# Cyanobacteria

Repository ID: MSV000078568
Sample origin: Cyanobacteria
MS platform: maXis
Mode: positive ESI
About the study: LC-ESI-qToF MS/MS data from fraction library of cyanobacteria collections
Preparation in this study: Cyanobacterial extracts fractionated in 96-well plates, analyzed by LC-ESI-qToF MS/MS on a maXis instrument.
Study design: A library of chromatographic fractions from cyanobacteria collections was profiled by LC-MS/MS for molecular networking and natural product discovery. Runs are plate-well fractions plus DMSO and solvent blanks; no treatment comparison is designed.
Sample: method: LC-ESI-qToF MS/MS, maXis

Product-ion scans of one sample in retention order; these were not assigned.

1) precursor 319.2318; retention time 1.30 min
116.983 7
162.972 100
163.979 8
164.965 10
180.984 31
203.940 9
240.986 34
242.976 7
243.038 7
258.997 11

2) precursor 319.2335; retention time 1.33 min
162.973 100
163.978 11
180.984 38
198.998 15
239.958 11
240.985 75
241.990 12
242.978 13
258.994 16
272.049 8

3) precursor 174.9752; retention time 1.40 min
97.993 25
98.992 11
106.998 53
116.003 100
125.008 11
136.999 47
138.950 11
146.006 49
147.004 11
156.961 24

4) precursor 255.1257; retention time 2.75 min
145.063 60
153.062 60
168.082 65
178.948 71
180.036 59
216.931 60
224.051 63
234.983 63
253.103 100
253.143 65

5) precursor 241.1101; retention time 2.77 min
131.093 46
147.108 42
155.056 43
162.114 43
162.972 100
190.078 55
200.197 52
209.045 46
223.091 58
239.088 61

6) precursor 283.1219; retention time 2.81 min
115.073 20
163.113 21
193.084 20
205.081 41
205.117 20
207.067 27
265.105 41
265.142 22
281.097 47
281.133 100

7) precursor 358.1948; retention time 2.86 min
133.101 43
152.102 32
167.069 43
170.118 69
207.065 27
250.147 26
279.116 33
290.136 28
340.176 100
355.169 25

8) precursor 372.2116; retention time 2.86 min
138.126 26
140.104 40
156.136 46
166.120 33
167.071 37
184.131 100
293.133 26
293.166 25
354.189 24
355.191 32

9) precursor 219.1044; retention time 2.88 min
105.070 84
135.081 51
145.098 66
147.077 100
161.095 49
163.107 46
168.043 46
171.076 66
175.149 52
217.100 62

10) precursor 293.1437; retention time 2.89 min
121.065 20
195.096 36
202.121 14
222.085 14
231.030 19
275.098 18
291.081 21
291.118 100
291.155 30
291.201 16

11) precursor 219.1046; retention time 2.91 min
99.941 60
107.050 100
118.032 60
132.037 57
142.044 58
164.061 64
168.062 57
175.145 93
190.121 59
199.041 61

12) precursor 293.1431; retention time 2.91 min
137.060 14
146.103 17
160.130 20
169.097 22
173.092 22
219.101 22
221.093 14
291.121 100
291.154 43
291.199 20

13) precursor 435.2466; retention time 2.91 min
187.112 37
195.093 33
235.096 49
239.087 32
240.123 37
253.100 31
259.084 32
264.127 43
359.184 44
433.221 100

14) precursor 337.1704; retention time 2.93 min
159.074 23
193.078 24
221.075 21
258.109 21
258.133 21
291.122 20
317.149 22
319.158 22
335.144 100
335.182 67

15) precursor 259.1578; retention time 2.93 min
105.067 13
133.096 22
146.816 13
173.128 14
211.060 14
219.097 100
220.101 24
223.128 19
237.108 18
257.131 24

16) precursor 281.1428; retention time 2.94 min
105.071 29
125.094 22
177.092 26
200.073 29
204.098 28
219.141 20
247.128 27
265.142 42
279.119 100
279.157 71

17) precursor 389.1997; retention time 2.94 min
133.063 50
155.070 79
173.081 38
195.099 100
203.139 33
217.123 39
219.095 34
345.161 38
371.182 50
387.179 80

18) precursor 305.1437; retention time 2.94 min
95.093 67
109.063 48
159.042 69
189.088 62
239.096 50
247.094 55
263.122 52
303.133 100
303.147 63
303.193 92

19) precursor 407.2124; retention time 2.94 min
105.070 35
155.069 28
169.018 30
217.105 32
226.135 30
247.130 43
343.154 28
361.163 47
388.173 44
405.188 100

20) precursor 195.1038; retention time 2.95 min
105.068 24
107.085 27
133.100 41
135.116 66
147.079 32
156.955 20
161.096 30
175.146 32
179.105 100
193.121 35

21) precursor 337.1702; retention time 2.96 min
137.098 16
258.115 22
274.193 17
285.123 48
286.118 24
291.069 16
317.148 33
318.134 27
335.147 100
335.176 32

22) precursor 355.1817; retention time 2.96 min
157.082 27
180.076 27
192.086 31
217.160 37
247.095 27
251.117 30
260.115 30
277.146 47
339.130 85
353.158 100

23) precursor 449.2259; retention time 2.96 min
165.024 36
195.098 74
205.084 36
229.085 41
245.134 38
258.010 36
263.096 36
291.120 47
447.193 100
447.222 94

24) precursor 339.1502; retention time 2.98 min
95.083 6
228.051 6
253.093 8
253.117 7
261.146 5
277.139 8
291.113 7
319.167 6
319.176 5
337.160 100

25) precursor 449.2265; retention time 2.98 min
147.082 40
211.072 31
236.098 36
251.123 44
261.103 37
277.141 35
279.063 31
279.116 34
446.213 45
447.195 100

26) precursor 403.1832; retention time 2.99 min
151.006 49
227.038 55
267.083 59
307.146 56
317.135 48
345.168 54
357.117 50
360.146 81
401.148 67
401.181 100

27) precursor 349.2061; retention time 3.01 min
143.084 37
161.093 44
185.095 32
189.061 35
285.127 35
313.176 41
331.188 100
333.225 34
347.141 94
347.184 69

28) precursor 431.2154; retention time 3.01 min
131.025 27
133.062 40
175.111 45
191.070 32
194.088 32
211.111 30
317.162 34
412.264 27
429.185 100
429.304 32

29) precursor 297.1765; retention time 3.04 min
135.116 22
149.058 27
181.083 42
199.097 100
200.097 27
247.133 42
265.142 58
266.144 20
279.163 25
295.147 26

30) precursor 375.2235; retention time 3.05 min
145.101 14
147.077 17
159.078 17
161.059 15
181.100 15
239.108 14
357.203 21
372.202 21
373.192 100
373.248 15

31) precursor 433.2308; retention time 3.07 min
149.097 16
161.094 16
220.103 18
261.140 16
269.109 16
303.130 20
345.202 19
347.146 16
375.211 20
431.203 100

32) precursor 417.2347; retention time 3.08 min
109.096 24
151.001 31
195.111 24
231.121 23
245.116 25
259.126 29
337.162 100
338.168 41
415.170 41
415.210 80

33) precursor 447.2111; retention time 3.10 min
135.079 41
147.115 31
363.136 38
377.141 36
391.172 34
403.177 29
412.278 32
430.197 32
445.186 40
445.218 100

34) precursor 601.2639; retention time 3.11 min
199.100 20
213.074 23
217.107 29
239.087 26
313.160 22
337.161 25
385.142 100
386.146 37
411.161 52
599.277 21

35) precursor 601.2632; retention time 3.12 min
115.037 23
217.107 30
249.149 29
297.165 25
313.182 24
337.168 28
385.148 100
405.189 26
411.162 62
599.322 45

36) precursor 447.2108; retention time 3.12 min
247.131 52
261.150 45
337.251 48
383.115 56
412.285 58
431.188 47
431.224 53
445.182 67
445.219 100
445.266 47

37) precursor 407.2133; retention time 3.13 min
137.060 21
151.036 23
303.158 25
321.131 34
329.174 28
389.195 27
391.248 25
405.135 21
405.190 61
405.222 100

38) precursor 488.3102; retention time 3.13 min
143.090 55
145.062 59
195.107 55
219.103 68
344.147 54
447.191 78
449.213 58
470.287 65
485.238 58
486.239 100

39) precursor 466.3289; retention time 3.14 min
209.130 10
213.161 7
337.250 19
412.283 100
413.287 36
414.295 10
430.293 53
431.297 26
448.300 23
449.307 13

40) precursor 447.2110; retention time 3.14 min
194.089 71
201.127 60
206.086 55
249.105 65
403.171 100
405.193 54
412.285 61
431.206 65
445.216 65
445.259 99

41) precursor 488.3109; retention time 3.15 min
113.060 75
209.094 68
213.087 85
253.101 67
360.180 57
413.258 74
451.229 63
471.292 70
485.230 100
486.240 81

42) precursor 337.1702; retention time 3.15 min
199.122 21
210.050 23
211.067 36
255.137 29
275.158 32
292.088 21
317.214 27
321.139 21
335.144 65
335.182 100

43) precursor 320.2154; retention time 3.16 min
162.971 63
164.092 100
173.091 40
177.056 25
180.108 29
182.109 37
189.129 36
211.009 27
302.175 47
303.164 28

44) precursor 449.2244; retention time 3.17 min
171.112 12
307.140 12
388.198 13
403.165 29
417.226 15
431.194 14
433.210 13
446.182 14
447.197 100
447.227 75

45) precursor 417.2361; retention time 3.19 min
109.100 10
143.079 9
159.082 11
215.147 8
245.150 9
311.128 8
338.169 11
373.122 9
408.182 10
415.208 100

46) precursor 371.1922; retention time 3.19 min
115.058 31
159.077 28
200.107 35
201.087 34
235.166 29
263.101 40
263.165 57
337.194 33
355.192 40
369.170 100

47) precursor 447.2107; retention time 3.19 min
159.084 29
263.123 31
307.085 32
327.206 29
331.151 34
339.131 41
374.157 27
401.153 32
403.178 32
445.216 100

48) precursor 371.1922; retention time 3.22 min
133.060 70
150.989 49
153.091 65
195.098 55
239.175 66
289.155 54
317.228 48
351.216 61
369.170 100
369.237 49

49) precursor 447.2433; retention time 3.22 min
123.080 67
133.063 86
137.093 65
145.100 46
255.077 57
339.177 46
363.152 51
403.168 53
444.249 47
445.221 100

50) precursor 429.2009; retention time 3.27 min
123.115 69
142.077 60
165.089 69
197.080 69
263.147 87
331.196 74
355.181 73
391.204 67
427.195 92
427.252 100

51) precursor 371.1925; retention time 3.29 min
119.079 71
155.102 60
161.094 69
165.089 59
195.112 63
197.122 64
293.092 63
307.135 62
352.246 67
369.166 100

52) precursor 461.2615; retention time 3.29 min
113.066 37
137.095 54
145.082 45
151.111 52
214.064 37
263.128 36
294.057 35
414.200 36
459.191 47
459.232 100

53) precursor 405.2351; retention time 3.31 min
139.036 46
139.078 40
151.074 29
159.114 33
249.106 30
319.114 33
367.190 29
371.177 35
403.213 70
403.239 100

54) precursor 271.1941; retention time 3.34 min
105.068 91
128.078 85
137.064 72
150.139 100
152.981 70
183.115 69
191.040 87
195.129 69
232.102 70
251.084 74

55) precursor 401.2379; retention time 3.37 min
149.046 38
165.133 39
189.170 37
321.168 42
346.673 41
349.142 38
357.208 42
360.199 38
387.149 46
399.216 100

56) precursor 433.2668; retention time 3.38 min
246.120 46
264.131 27
293.137 30
303.156 23
349.162 65
389.191 23
417.222 54
418.235 27
431.204 100
431.234 96

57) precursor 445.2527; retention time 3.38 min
111.040 37
159.076 36
177.089 35
201.083 46
271.114 70
329.156 100
401.195 47
442.209 38
443.203 37
443.244 60

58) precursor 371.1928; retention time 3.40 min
157.101 100
175.109 55
221.064 47
283.132 53
284.137 49
313.115 71
325.138 84
326.142 53
357.203 60
369.168 95

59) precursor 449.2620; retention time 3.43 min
179.069 21
235.096 27
289.143 21
373.165 20
399.212 21
415.199 22
417.224 95
446.246 23
447.189 27
447.233 100

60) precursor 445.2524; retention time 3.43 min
127.035 62
169.098 68
197.116 63
219.118 83
223.093 85
229.048 97
267.085 63
299.186 100
314.984 63
443.230 77

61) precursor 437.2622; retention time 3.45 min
246.117 8
266.141 5
349.160 32
418.225 6
419.236 8
433.219 5
433.252 16
434.227 8
434.258 23
435.233 100

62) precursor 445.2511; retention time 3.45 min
116.059 67
139.073 66
169.105 97
217.094 62
271.112 100
292.166 64
393.235 92
426.092 62
442.291 69
443.247 78

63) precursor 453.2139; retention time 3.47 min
195.099 9
399.219 8
415.201 8
417.224 100
418.228 20
419.238 13
450.254 17
451.190 13
451.232 12
451.258 29

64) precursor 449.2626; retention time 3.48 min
141.012 19
171.065 19
307.079 26
313.175 27
330.128 19
415.210 42
416.210 30
417.224 82
446.242 23
447.234 100

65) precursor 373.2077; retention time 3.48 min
185.235 27
289.173 25
291.191 34
325.142 100
326.144 46
339.183 31
354.178 29
355.184 54
357.212 33
371.184 67

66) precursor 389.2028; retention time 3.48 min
133.065 38
179.068 30
191.065 33
217.118 31
303.118 41
309.151 40
341.133 33
343.149 48
346.162 25
387.210 100

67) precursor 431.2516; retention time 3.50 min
153.055 56
183.118 53
191.141 60
271.091 40
281.068 44
323.144 42
332.143 41
392.204 53
429.189 82
429.254 100

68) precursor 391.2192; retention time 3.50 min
128.058 31
161.095 30
247.128 30
301.175 29
313.187 38
373.202 33
375.211 28
388.216 34
389.190 100
389.229 62

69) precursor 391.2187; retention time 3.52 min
135.081 53
137.059 51
143.082 64
161.092 45
225.115 76
247.132 69
287.159 71
303.120 59
389.195 55
389.226 100

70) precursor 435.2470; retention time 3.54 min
137.093 14
163.077 23
205.120 16
305.170 29
308.161 18
349.161 23
419.237 15
432.241 39
433.220 99
433.254 100

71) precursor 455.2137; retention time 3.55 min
174.025 14
197.013 13
347.159 14
417.220 62
418.226 21
441.184 18
452.191 15
453.202 100
453.267 15
455.207 17

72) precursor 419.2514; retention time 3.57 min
226.096 4
293.137 4
319.188 5
321.171 4
371.181 5
373.153 4
391.178 5
404.234 4
416.204 6
417.223 100

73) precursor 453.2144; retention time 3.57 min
173.091 16
180.068 21
241.126 14
274.144 13
365.206 13
417.228 55
419.238 25
450.251 15
451.180 17
451.266 100

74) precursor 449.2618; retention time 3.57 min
352.153 28
373.194 21
390.191 20
403.145 24
413.199 30
415.200 30
417.222 22
419.239 25
447.240 35
447.269 100

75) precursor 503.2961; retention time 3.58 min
181.063 49
245.113 83
255.154 53
295.096 49
329.159 100
331.164 77
387.199 76
413.278 50
501.223 55
501.319 49

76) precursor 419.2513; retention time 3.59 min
113.060 4
165.128 3
213.154 3
251.110 3
254.013 3
321.203 3
371.184 7
401.232 6
416.222 4
417.223 100

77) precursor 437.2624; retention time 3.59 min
223.091 13
233.115 11
266.144 11
287.133 11
305.176 18
309.128 19
349.163 25
359.169 13
434.256 26
435.232 100

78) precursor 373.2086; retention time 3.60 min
151.072 30
191.066 34
273.182 21
286.151 25
327.158 22
329.170 24
334.665 20
337.182 21
355.182 30
371.179 100

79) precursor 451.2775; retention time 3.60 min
167.072 22
171.146 22
237.093 23
243.101 22
351.190 23
367.679 22
413.246 24
417.223 45
448.272 30
449.248 100

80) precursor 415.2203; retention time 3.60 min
155.104 48
193.086 50
235.108 40
370.670 41
371.181 50
373.158 55
378.237 53
397.190 40
399.217 100
413.239 63

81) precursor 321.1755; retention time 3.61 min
49.927 11
163.109 16
165.079 11
175.114 19
185.092 13
193.118 11
199.105 11
233.996 12
256.131 14
319.185 100

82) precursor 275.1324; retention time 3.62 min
129.064 48
141.065 46
149.051 49
159.123 54
168.925 48
199.081 53
250.077 55
256.137 63
273.147 100
273.188 48

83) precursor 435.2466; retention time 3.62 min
151.075 16
211.036 12
279.121 20
305.176 17
307.157 16
345.241 14
349.164 40
401.233 14
432.232 26
433.256 100

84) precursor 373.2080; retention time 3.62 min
191.065 32
229.116 15
287.125 19
293.093 15
293.137 15
295.180 19
327.153 26
329.171 19
357.213 18
371.182 100

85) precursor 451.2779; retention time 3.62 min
133.063 18
179.063 26
280.131 18
323.142 20
335.168 18
389.146 18
415.206 50
417.221 51
448.237 24
449.248 100

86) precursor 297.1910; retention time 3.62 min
137.057 36
143.081 25
159.111 13
185.134 26
203.141 12
249.147 100
250.158 14
267.157 20
276.145 17
297.193 12

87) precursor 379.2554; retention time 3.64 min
145.101 17
151.108 18
161.130 20
253.075 17
313.183 24
333.201 18
361.233 27
364.252 17
377.191 26
377.229 100

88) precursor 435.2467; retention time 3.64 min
152.076 10
179.068 17
183.082 18
185.133 11
192.108 12
279.117 31
355.174 17
432.247 15
433.214 27
433.254 100

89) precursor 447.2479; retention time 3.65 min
145.090 58
155.113 60
199.151 57
207.141 55
216.114 57
265.106 56
274.124 62
427.195 81
445.216 83
445.252 100

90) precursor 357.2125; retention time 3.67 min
147.113 51
198.071 37
234.117 37
292.092 41
295.163 40
313.179 56
339.147 41
341.208 47
342.675 35
355.188 100

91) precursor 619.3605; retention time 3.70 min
109.063 11
145.102 11
199.075 11
201.155 11
221.152 10
262.115 10
289.143 10
321.165 100
322.172 26
426.730 11

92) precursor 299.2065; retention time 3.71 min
137.058 28
155.083 10
164.050 7
203.143 8
221.151 7
249.146 100
250.148 9
267.157 22
297.103 18
297.191 8

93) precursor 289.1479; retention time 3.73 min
91.053 84
125.064 100
141.090 82
177.087 81
203.020 80
207.139 80
231.097 82
243.102 85
249.121 80
255.167 86

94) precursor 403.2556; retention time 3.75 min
199.148 7
226.129 8
227.172 8
235.136 7
305.169 8
351.218 14
357.164 12
401.151 8
401.189 8
401.228 100

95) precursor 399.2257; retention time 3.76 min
109.065 39
118.073 58
137.057 76
163.076 43
217.098 69
277.179 96
278.180 55
321.166 100
351.214 56
361.235 46

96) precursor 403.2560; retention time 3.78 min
137.057 19
138.062 13
207.109 13
233.150 11
249.182 12
277.179 23
351.213 34
352.219 10
387.207 12
401.230 100

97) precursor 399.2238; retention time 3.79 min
137.057 81
191.142 42
215.149 32
277.179 98
315.192 47
321.170 50
348.202 37
351.218 100
352.215 43
383.235 45

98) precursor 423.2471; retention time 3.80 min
147.081 11
149.143 10
310.883 9
317.209 10
338.986 10
349.165 15
374.196 11
375.209 14
420.241 29
421.253 100

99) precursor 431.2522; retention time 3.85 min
129.062 21
131.087 21
153.052 21
205.091 21
209.076 21
279.118 100
389.750 24
390.713 24
414.235 22
429.271 21

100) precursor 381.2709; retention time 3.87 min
117.067 8
137.055 10
181.079 7
277.180 12
305.170 25
306.172 10
343.224 8
379.113 7
379.173 7
379.243 100

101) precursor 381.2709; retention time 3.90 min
133.100 12
137.060 29
203.174 11
277.178 77
278.185 18
299.196 20
305.173 44
351.215 15
363.219 19
379.243 100

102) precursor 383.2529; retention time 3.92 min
111.043 21
137.056 32
147.078 19
147.114 21
203.179 20
231.178 19
277.179 41
305.170 29
351.219 26
381.258 100

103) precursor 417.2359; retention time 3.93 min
275.090 77
277.180 100
302.149 73
321.166 96
330.172 88
333.168 100
351.219 74
372.174 74
373.197 100
415.207 99

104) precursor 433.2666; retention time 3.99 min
279.120 100
317.657 36
335.177 42
395.722 35
401.234 54
413.230 47
415.239 46
431.189 49
431.241 91
431.303 53

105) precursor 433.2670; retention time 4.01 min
105.067 38
149.065 34
183.063 36
349.205 36
377.201 36
387.188 38
401.231 47
431.215 51
431.236 100
431.266 48

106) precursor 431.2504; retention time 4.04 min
117.070 84
168.036 90
223.107 86
224.044 81
224.134 88
227.114 92
281.128 84
334.221 81
413.274 95
416.010 100

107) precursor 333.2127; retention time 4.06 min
91.053 34
143.085 35
185.128 29
187.109 38
201.127 39
211.113 35
213.125 33
219.134 37
317.216 38
331.185 100

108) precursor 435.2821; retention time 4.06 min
333.242 28
335.178 20
373.150 28
375.174 20
380.152 20
401.224 46
404.840 21
432.241 35
433.187 21
433.253 100

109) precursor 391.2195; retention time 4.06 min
173.057 34
207.097 52
218.961 37
237.123 35
247.101 35
267.093 38
315.192 37
363.159 34
373.168 41
389.233 100

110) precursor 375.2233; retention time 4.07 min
105.067 35
231.133 30
246.126 28
269.145 26
281.190 31
285.109 30
287.126 47
313.173 42
357.199 29
373.195 100

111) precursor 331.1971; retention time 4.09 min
91.055 76
121.063 73
122.093 67
137.132 67
149.036 78
221.111 93
233.128 72
312.161 82
329.170 85
329.247 100

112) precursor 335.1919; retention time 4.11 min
117.071 9
119.084 8
171.115 9
173.132 8
181.101 10
241.168 12
288.151 9
317.212 11
333.165 100
333.201 89

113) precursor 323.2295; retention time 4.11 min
119.090 16
151.077 14
161.095 13
180.111 13
193.123 12
221.149 18
277.216 25
295.223 28
305.211 100
306.212 20

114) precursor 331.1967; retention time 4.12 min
149.128 49
163.144 44
171.112 36
193.094 36
195.116 36
245.103 36
263.160 100
265.143 38
315.194 37
329.202 67

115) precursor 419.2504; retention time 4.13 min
120.087 30
179.095 28
210.105 31
211.087 25
263.157 40
301.215 39
315.196 27
331.152 30
333.168 35
417.222 100

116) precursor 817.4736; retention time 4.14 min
403.244 23
405.259 13
423.232 7
433.260 7
435.271 9
437.191 100
437.247 12
437.295 7
438.196 18
439.201 10

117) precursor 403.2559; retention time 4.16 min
107.097 46
128.062 45
131.085 49
159.049 45
179.142 42
243.134 48
325.681 44
352.220 70
372.201 53
401.220 100

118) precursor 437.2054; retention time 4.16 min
117.065 18
177.089 12
303.113 16
337.130 16
357.196 20
392.675 13
401.227 15
402.223 14
434.244 12
435.266 100
